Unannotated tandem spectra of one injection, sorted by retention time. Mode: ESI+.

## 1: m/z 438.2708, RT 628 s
W <4%: 394.157 410.819. S 15-50%: 392.346 421.315. VS >50%: 393.307.

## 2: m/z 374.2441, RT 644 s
M 4-15%: 254.220 259.173 274.259 290.127 300.117 317.171 319.194 330.281 333.237 366.400. S 15-50%: 138.104 291.225 311.252 318.356 356.293 357.181. VS >50%: 329.194.

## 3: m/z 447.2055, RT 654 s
W <4%: 128.953 149.023 165.031 241.063 297.124. M 4-15%: 391.143. S 15-50%: 353.187. VS >50%: 447.206.

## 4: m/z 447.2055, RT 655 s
W <4%: 99.043 148.927 335.096 387.191 401.349 403.098 430.396. M 4-15%: 85.063 141.122 289.191 307.192 354.210 392.245 429.313 431.180. VS >50%: 353.208 391.131.

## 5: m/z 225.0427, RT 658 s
W <4%: 95.091 99.019 127.085 146.940. M 4-15%: 97.118 109.136 111.011 113.041 123.092 137.104 142.971 151.078 153.128 155.056 169.209 175.140 181.087 182.088 183.034 208.044 210.044 210.956. S 15-50%: 105.016 179.206 189.230 197.122. VS >50%: 207.192 209.008.

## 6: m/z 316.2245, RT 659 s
M 4-15%: 109.094 129.090 135.007 163.835 165.094 167.116 177.174 185.983 199.171 203.073 204.076 206.198 218.230 226.243 253.245 256.234 258.215 258.976 260.013 273.115 274.727 280.252 285.279. S 15-50%: 149.069 230.921. VS >50%: 289.255 298.295 299.230.

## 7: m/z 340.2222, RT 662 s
W <4%: 85.066 195.224 219.117 266.293 287.152 293.307 297.132 298.283. M 4-15%: 194.169 216.050 228.282 240.291 263.279 282.305 304.257 305.245 312.291 323.247. S 15-50%: 280.295 338.273. VS >50%: 322.214.

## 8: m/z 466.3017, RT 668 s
W <4%: 408.319 422.218. M 4-15%: 337.279 448.372 449.331. S 15-50%: 319.130. VS >50%: 421.198.

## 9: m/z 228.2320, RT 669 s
W <4%: 146.105 164.943 167.973 181.224 201.239. M 4-15%: 88.045 102.135 108.966 114.097 124.124 141.987 170.048 173.208 182.173 185.997 187.130 192.144 193.188. S 15-50%: 128.070 211.213. VS >50%: 210.264.

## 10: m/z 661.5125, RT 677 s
M 4-15%: 549.584 587.483 661.510. S 15-50%: 474.491. VS >50%: 522.450 643.610.

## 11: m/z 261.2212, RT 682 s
W <4%: 81.075 109.041 113.012 145.028 153.095 159.110 175.091 201.144 215.106. M 4-15%: 121.017 135.039 147.051 149.068 161.060 173.073 177.122 187.164 233.180. S 15-50%: 163.087. VS >50%: 243.181.

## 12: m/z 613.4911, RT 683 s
M 4-15%: 196.934 297.258 306.892 340.202 344.120 414.178 466.367 523.023 537.600 555.783 578.319. S 15-50%: 355.206 356.175 358.146 359.114 473.718 527.399 528.349 556.486 569.353 597.585 607.562. VS >50%: 318.296 357.150 553.177 568.451 595.615 596.437.

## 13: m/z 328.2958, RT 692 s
W <4%: 106.986 136.996 190.177 219.207 237.078 243.121. M 4-15%: 152.950 174.983 195.074 197.083 207.226 250.107 252.009 254.231 268.103 274.208 285.298 286.256 287.232 293.345 297.113. S 15-50%: 251.002 283.169. VS >50%: 209.086 253.007 292.271 310.213 311.273.

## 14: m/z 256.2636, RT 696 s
W <4%: 166.180 179.156 181.071 202.036 214.125. M 4-15%: 109.132 128.123 129.101 152.162 154.182 161.195 168.137 169.001 170.141 173.189 184.114 187.111 192.244 197.127 199.065 201.249 209.164 229.195. S 15-50%: 196.206 220.210 221.281. VS >50%: 238.166 239.255.

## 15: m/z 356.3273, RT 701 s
M 4-15%: 149.078 154.095 162.107 189.114 203.019 213.120 225.094 233.044 234.102 235.090 264.174 268.067 282.191 300.197 301.177 311.200 313.161 315.690 318.347 320.167. S 15-50%: 256.071 284.072 287.029 297.254 310.259 339.259 341.163. VS >50%: 338.323.

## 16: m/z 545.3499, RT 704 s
M 4-15%: 141.929 191.009 233.149 301.281 302.289 346.355 358.962 368.723 430.145 456.345 463.139 464.384 469.462 485.186 486.324 489.328 496.159 500.312 509.403. S 15-50%: 449.303 460.304 487.223 501.340 510.317 536.958. VS >50%: 249.949 527.310 528.439.

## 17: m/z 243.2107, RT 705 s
W <4%: 93.076 117.064 166.211 174.111. M 4-15%: 105.082 109.023 119.033 121.096 123.055 135.067 149.085 175.096 183.147 184.140 187.982 208.209 226.239. S 15-50%: 131.007 133.134 145.105 147.043 161.041 215.151 225.214. VS >50%: 159.145 173.055 187.146 201.122.

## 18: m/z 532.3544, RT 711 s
W <4%: 319.109. M 4-15%: 532.355. S 15-50%: 487.297. VS >50%: 375.172 431.234.

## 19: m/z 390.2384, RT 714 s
W <4%: 223.108 372.378. M 4-15%: 362.280. S 15-50%: 307.161. VS >50%: 306.202.

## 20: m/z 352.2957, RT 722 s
M 4-15%: 140.158 142.908 153.102 171.072 177.145 181.963 188.151 199.970 207.013 230.060 232.123 238.203 247.220 264.082 289.138 316.273 318.020 324.248 326.845 329.089 335.999. S 15-50%: 265.191 291.988 293.058. VS >50%: 270.301 294.284 334.283 335.256.

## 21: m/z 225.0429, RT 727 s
W <4%: 99.137 120.983 123.905 124.965 127.096 147.033 155.023 164.190 169.210 181.135 182.980 184.006 210.066. M 4-15%: 105.054 109.018 136.912 141.133 161.095 165.139 189.163 190.132. S 15-50%: 122.976 179.126 207.198 211.041. VS >50%: 208.230 209.011.

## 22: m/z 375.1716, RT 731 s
S 15-50%: 263.047. VS >50%: 319.109 375.172.

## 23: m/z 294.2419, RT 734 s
W <4%: 109.101 121.101 125.096 133.101 135.117 147.117 165.127 168.138 175.148 185.132 196.169 276.231. M 4-15%: 107.085 135.080 142.123 149.133 151.112 152.107 153.091 161.132 179.143 231.211 241.195 249.222 259.206. S 15-50%: 170.118. VS >50%: 277.216 294.241.

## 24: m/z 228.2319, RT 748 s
M 4-15%: 68.933 81.072 95.970 111.005 114.926 147.085 150.966 172.152 175.216 186.041 211.916. S 15-50%: 101.912 116.097 128.055 168.984 170.992 173.106 182.142 183.847 187.186 193.134 201.064. VS >50%: 192.192 210.193 211.066.

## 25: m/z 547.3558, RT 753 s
S 15-50%: 99.046 118.999 127.073 161.901 242.060 331.367 359.983 391.762. VS >50%: 164.920 375.173.

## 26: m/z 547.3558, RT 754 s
W <4%: 207.931 295.189 309.159 346.188 356.287 361.329 459.275 462.195 465.272 475.222 501.272 504.152 511.356. M 4-15%: 362.338 377.312 488.349 489.383 503.088 512.308 517.310. S 15-50%: 529.528 530.442. VS >50%: 487.334.

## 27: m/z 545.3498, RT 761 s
M 4-15%: 177.118 207.950 255.172 263.170 270.086 345.677 372.841 383.191 413.355 482.348 487.478 489.327 502.121 509.507 526.589 529.544 543.207. S 15-50%: 197.063 239.065 343.394 399.330 458.337 459.443 485.419 510.357 537.044. VS >50%: 527.469 536.339.

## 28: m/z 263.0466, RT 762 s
W <4%: 133.050 137.064 147.148 217.201 246.103. M 4-15%: 95.090 108.987 121.101 123.035 135.127 149.137 151.143 161.094 163.061 165.188 175.125 179.135 189.153. S 15-50%: 263.050. VS >50%: 245.216.

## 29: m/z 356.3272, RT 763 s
W <4%: 194.126 260.282 267.132 271.054 299.194. M 4-15%: 200.257 233.112 257.242 263.229 284.285 285.242 286.153 287.003 298.040 300.252 310.309 311.229 315.212 319.355 320.265 337.789. S 15-50%: 234.130 256.173 269.010 296.200 338.410 339.311. VS >50%: 318.289.

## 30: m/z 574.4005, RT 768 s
S 15-50%: 128.939 211.178 234.008 321.266 355.199 369.272 377.347 411.422 413.299 419.995 431.509 443.331 462.529 490.326 495.326 507.564 513.408 515.533 518.276 519.383 529.717 530.461 531.382 539.474 556.562. VS >50%: 487.374 517.054 557.507.

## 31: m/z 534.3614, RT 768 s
W <4%: 128.954 168.899 195.004 410.212 472.088. M 4-15%: 375.173 488.304. S 15-50%: 376.176 432.237 534.361. VS >50%: 377.178 433.240 489.303.

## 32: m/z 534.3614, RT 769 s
W <4%: 517.387. M 4-15%: 432.307. S 15-50%: 433.280 488.345. VS >50%: 489.315.

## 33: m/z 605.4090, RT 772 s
W <4%: 135.079 247.299 520.151 531.420 545.272 588.366. M 4-15%: 265.269 267.296 509.337 587.418. S 15-50%: 546.420. VS >50%: 547.429.

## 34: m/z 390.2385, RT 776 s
W <4%: 223.083. M 4-15%: 362.280. S 15-50%: 307.167. VS >50%: 306.233.

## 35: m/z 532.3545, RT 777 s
W <4%: 195.003 320.111 487.298. S 15-50%: 431.234 488.301. VS >50%: 375.172 376.175 432.238.

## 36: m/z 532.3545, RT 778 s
M 4-15%: 431.283. S 15-50%: 432.269 487.484. VS >50%: 488.358.

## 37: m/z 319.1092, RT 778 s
S 15-50%: 319.109. VS >50%: 263.047.

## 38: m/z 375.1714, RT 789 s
S 15-50%: 263.047. VS >50%: 319.109 375.172.

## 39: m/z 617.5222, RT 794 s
W <4%: 335.237 337.122 385.434 396.372 418.238 429.198 487.241 517.291 521.302 543.707 545.525 562.180. M 4-15%: 359.009 433.438 437.296 526.389 529.648 557.401 560.465 580.099 581.524 582.531 599.450 600.642. S 15-50%: 320.328 533.446 559.428. VS >50%: 532.349.

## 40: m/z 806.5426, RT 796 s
W <4%: 512.548 603.919 620.776 708.783 721.030 722.042 747.192 789.683. M 4-15%: 605.727 606.838 621.689 788.789. S 15-50%: 509.435 719.602. VS >50%: 320.284 607.685.

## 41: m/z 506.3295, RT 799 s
W <4%: 145.139 273.941 431.235 487.687. M 4-15%: 128.953 375.174. S 15-50%: 432.237. VS >50%: 376.175 377.178 433.241 489.303.

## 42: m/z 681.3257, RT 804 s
W <4%: 292.280 320.349 366.263 405.377 419.433 517.164 540.635 581.493 593.788 605.298 637.328 645.714 654.535. M 4-15%: 318.311 531.379 573.219 621.357 646.467 664.480. S 15-50%: 663.732. VS >50%: 194.946.

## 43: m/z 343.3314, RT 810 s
M 4-15%: 90.054 90.126 91.098 107.140 180.883 231.838 270.741 305.734 319.244. S 15-50%: 325.233. VS >50%: 341.226.

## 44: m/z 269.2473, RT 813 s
M 4-15%: 141.128 193.195 251.202 251.237 252.243 263.213 265.292. S 15-50%: 95.085 97.101 107.085 111.117 121.101 127.112 128.954 135.117 149.132 151.148 163.148 177.164 233.226. VS >50%: 109.101 123.117 137.132 191.179.

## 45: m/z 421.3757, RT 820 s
W <4%: 130.031 364.217 385.968 415.412 415.704. M 4-15%: 146.982 221.055 318.209 321.144 340.222. VS >50%: 376.259.

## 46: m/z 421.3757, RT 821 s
W <4%: 154.997 203.176 262.028 279.181 299.169 319.316 321.188 336.320 341.208 362.266 363.213 379.211 393.407. M 4-15%: 222.244 340.386 361.215 364.261 377.232 404.425. S 15-50%: 403.309 421.375. VS >50%: 376.308.

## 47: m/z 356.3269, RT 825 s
M 4-15%: 104.957 171.131 175.121 181.113 190.161 218.259 219.219 234.036 236.192 240.272 267.295 268.133 269.987 273.179 274.936 293.167 299.167 312.248 314.128 329.322. S 15-50%: 227.118 287.122 313.149 318.283 320.270 321.372 339.187. VS >50%: 338.303.

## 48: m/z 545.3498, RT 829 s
S 15-50%: 143.085 193.000 239.074 247.043 273.112 290.184 309.361 312.346 318.254 357.231 446.541 459.474 464.207 475.973 481.853 484.418 500.277 510.556 519.110. VS >50%: 183.994 320.382 443.266 485.344 487.498 501.260 527.547 528.307 537.025.

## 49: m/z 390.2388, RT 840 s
W <4%: 223.084. M 4-15%: 362.265. S 15-50%: 307.144. VS >50%: 306.193.

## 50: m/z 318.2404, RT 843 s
W <4%: 125.069 151.109 232.870 291.183. M 4-15%: 114.110 194.126 207.011 230.138 245.264 258.201 262.203 274.038 283.216 290.286. S 15-50%: 260.130 300.208 301.206. VS >50%: 263.034.

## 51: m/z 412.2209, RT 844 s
W <4%: 271.093 328.164 369.215. M 4-15%: 257.090 298.080. S 15-50%: 313.152 412.220. VS >50%: 355.150 356.158.

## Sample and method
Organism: Homo sapiens
Instrument: LTQ Orbitrap Velos
Study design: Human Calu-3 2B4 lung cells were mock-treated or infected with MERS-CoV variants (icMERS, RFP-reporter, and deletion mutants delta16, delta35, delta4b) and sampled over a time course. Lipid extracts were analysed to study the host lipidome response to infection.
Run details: method: lipidomics, positive mode; time: 7 hours; material: Calu-3 2B4 cells; treatment: MERS-CoV expressing RFP infection
Data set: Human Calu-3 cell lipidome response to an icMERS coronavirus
